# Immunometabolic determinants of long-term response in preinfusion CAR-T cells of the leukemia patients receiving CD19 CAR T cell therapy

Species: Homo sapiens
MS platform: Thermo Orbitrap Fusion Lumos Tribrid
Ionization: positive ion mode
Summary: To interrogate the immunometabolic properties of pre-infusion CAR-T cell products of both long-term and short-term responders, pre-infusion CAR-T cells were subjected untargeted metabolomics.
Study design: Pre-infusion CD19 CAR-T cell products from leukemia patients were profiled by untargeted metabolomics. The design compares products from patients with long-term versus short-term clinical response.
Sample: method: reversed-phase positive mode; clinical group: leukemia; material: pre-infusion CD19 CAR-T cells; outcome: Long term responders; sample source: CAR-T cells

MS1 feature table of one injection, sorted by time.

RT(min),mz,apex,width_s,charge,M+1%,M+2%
4.50,248.031,9.9e5,4,-,-,-
4.50,178.284,8.9e5,2,-,-,-
4.50,549.511,8.6e5,4,-,-,-
4.50,987.712,8.5e5,3,-,-,-
4.50,549.400,8.2e5,3,-,-,-
4.50,175.067,8.1e5,3,-,-,-
4.50,327.133,7.5e5,3,-,-,-
4.50,549.623,7.2e5,2,-,-,-
4.50,1234.387,7.2e5,3,-,-,-
4.50,993.105,6.9e5,3,-,-,-
4.50,618.575,4.9e5,3,-,-,-
4.50,140.068,4.9e5,3,-,-,-
4.50,549.177,4.5e5,2,-,-,-
4.50,153.085,4.2e5,2,-,-,-
4.50,549.289,4.0e5,4,-,-,-
4.50,1240.884,3.9e5,3,-,-,-
4.50,359.083,3.4e5,3,-,-,-
4.50,232.059,3.4e5,5,-,-,-
4.50,1240.132,3.0e5,3,2,134,-
4.50,992.906,2.9e5,2,-,-,-
4.50,223.049,2.5e5,4,-,-,-
4.50,367.091,2.4e5,3,-,-,-
4.50,342.107,2.1e5,3,-,-,-
4.50,252.002,2.1e5,4,-,-,-
4.50,517.171,2.0e5,4,-,-,-
4.50,216.081,1.9e5,3,-,-,-
4.50,995.908,1.9e5,4,-,-,-
4.51,197.103,9.5e5,27,-,-,-
4.51,141.066,7.2e5,38,-,-,-
4.51,135.075,6.9e5,3,-,-,-
4.51,115.087,6.7e5,26,-,-,-
4.51,113.107,5.5e5,11,-,-,-
4.51,129.102,5.4e5,20,-,-,-
4.51,117.064,4.6e5,3,-,-,-
4.51,185.092,4.6e5,63,-,-,-
4.51,106.076,4.6e5,3,-,-,-
4.51,187.108,4.3e5,57,-,-,-
4.51,114.055,3.9e5,60,-,-,-
4.51,145.134,3.9e5,30,-,-,-
4.51,201.123,3.4e5,43,-,-,-
4.51,137.071,2.1e5,20,-,-,-
4.51,171.113,1.9e5,35,-,-,-
4.51,110.060,1.9e5,63,-,-,-
4.51,165.066,1.8e5,41,-,-,-
4.51,201.087,1.8e5,11,-,-,-
4.51,137.079,1.8e5,38,-,-,-
4.52,623.327,2.8e5,3,-,-,-
4.52,549.734,2.2e5,4,-,-,-
4.52,593.907,2.1e5,3,-,-,-
4.53,711.944,6.0e5,3,-,-,-
4.53,712.086,5.8e5,3,-,-,-
4.53,711.799,3.8e5,4,-,-,-
4.53,712.228,3.8e5,3,-,-,-
4.53,830.265,2.7e5,3,3,146,-
4.53,996.318,2.5e5,3,-,-,-
4.53,622.951,2.4e5,4,2,89,-
4.53,365.092,2.2e5,5,-,-,-
4.53,1245.141,2.0e5,5,2,90,-
4.53,831.098,1.8e5,2,-,-,-
4.53,996.514,1.7e5,4,-,-,-
4.54,623.077,5.8e5,3,-,-,-
4.54,712.371,4.9e5,3,-,-,-
4.54,832.923,2.8e5,3,-,-,-
4.54,832.756,2.7e5,7,-,-,-
4.54,714.079,2.1e5,3,-,-,-
4.54,996.115,2.0e5,4,-,-,-
4.55,125.071,3.5e5,229,-,-,-
4.56,1062.939,8.5e5,3,2,93,-
4.56,677.888,4.1e5,2,2,73,-
4.56,452.261,1.9e5,2,3,64,-
4.58,283.175,5.8e5,3,-,-,-
4.58,300.202,5.3e5,3,-,-,-
4.59,230.098,4.0e5,3,-,-,-
4.59,207.113,3.2e5,3,-,-,-
4.59,209.113,2.0e5,3,-,-,-
4.59,162.111,1.8e5,3,-,-,-
4.60,713.220,5.2e5,4,-,-,-
4.60,713.077,2.5e5,3,-,-,-
4.60,624.319,2.1e5,5,-,-,-
4.60,1248.378,1.8e5,3,-,-,-
4.60,624.193,1.8e5,3,2,39,-
4.61,713.506,6.9e5,4,-,-,-
4.61,832.089,6.8e5,3,3,82,-
4.61,713.363,5.8e5,5,-,-,-
4.61,713.650,5.2e5,4,-,-,-
4.61,831.922,4.7e5,4,3,118,-
4.61,998.304,4.0e5,4,-,-,-
4.61,713.793,3.8e5,4,-,-,-
4.61,713.936,3.1e5,4,-,-,-
4.61,998.705,2.1e5,4,-,-,-
4.61,998.104,2.0e5,7,-,-,-
4.62,624.444,3.0e5,3,-,-,-
4.63,489.616,3.8e5,3,3,87,-
4.63,831.755,2.2e5,4,-,-,-
4.63,314.181,1.8e5,3,-,-,-
4.64,118.086,1.1e6,19,-,-,-
4.64,113.964,8.6e5,11,-,-,-
4.64,998.504,2.4e5,5,-,-,-
4.67,827.427,2.0e5,4,3,108,-
4.68,182.109,2.6e5,3,-,-,-
